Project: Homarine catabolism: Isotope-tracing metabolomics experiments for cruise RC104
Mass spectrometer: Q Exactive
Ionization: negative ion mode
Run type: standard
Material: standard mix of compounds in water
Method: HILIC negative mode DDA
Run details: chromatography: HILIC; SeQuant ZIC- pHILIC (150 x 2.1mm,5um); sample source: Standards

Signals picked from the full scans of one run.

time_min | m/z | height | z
6.40 | 350.0217 | 1.9e4 | -
6.40 | 281.0180 | 1.3e4 | -
6.43 | 371.0083 | 1.7e4 | -
6.43 | 115.0025 | 1.2e4 | -
6.43 | 61.0055 | 1.1e4 | -
6.47 | 305.0366 | 4.7e4 | -
6.47 | 61.0359 | 3.2e4 | -
6.47 | 121.0282 | 2.5e4 | -
6.49 | 66.0085 | 1.9e4 | -
6.49 | 96.9587 | 1.2e4 | -
6.51 | 122.0348 | 6.5e4 | -
6.51 | 101.0595 | 6.1e4 | -
6.51 | 171.0668 | 5.1e4 | -
6.51 | 131.0352 | 4.7e4 | -
6.51 | 147.0665 | 4.4e4 | -
6.51 | 186.0777 | 3.9e4 | -
6.51 | 175.0616 | 3.7e4 | -
6.51 | 177.0773 | 3.3e4 | -
6.51 | 202.0728 | 2.7e4 | -
6.51 | 133.0396 | 2.3e4 | -
6.51 | 160.0507 | 2.2e4 | -
6.51 | 211.9112 | 1.9e4 | -
6.51 | 187.0617 | 1.7e4 | -
6.51 | 139.0502 | 1.6e4 | -
6.51 | 160.0142 | 1.4e4 | -
6.51 | 149.0598 | 1.2e4 | -
6.51 | 156.0557 | 1.2e4 | -
6.51 | 141.0659 | 1.2e4 | -
6.51 | 67.0289 | 1.1e4 | -
6.54 | 91.0208 | 6.4e4 | -
6.54 | 180.9571 | 1.9e4 | -
6.54 | 294.1791 | 1.5e4 | -
6.54 | 178.8145 | 1.3e4 | -
6.54 | 210.0777 | 1.2e4 | -
6.56 | 212.2370 | 2.7e4 | -
6.56 | 74.0234 | 1.2e4 | -
6.58 | 211.2805 | 5.1e4 | -
6.60 | 138.9404 | 1.6e4 | -
6.60 | 200.0935 | 1.1e4 | -
6.62 | 90.9322 | 1.8e4 | -
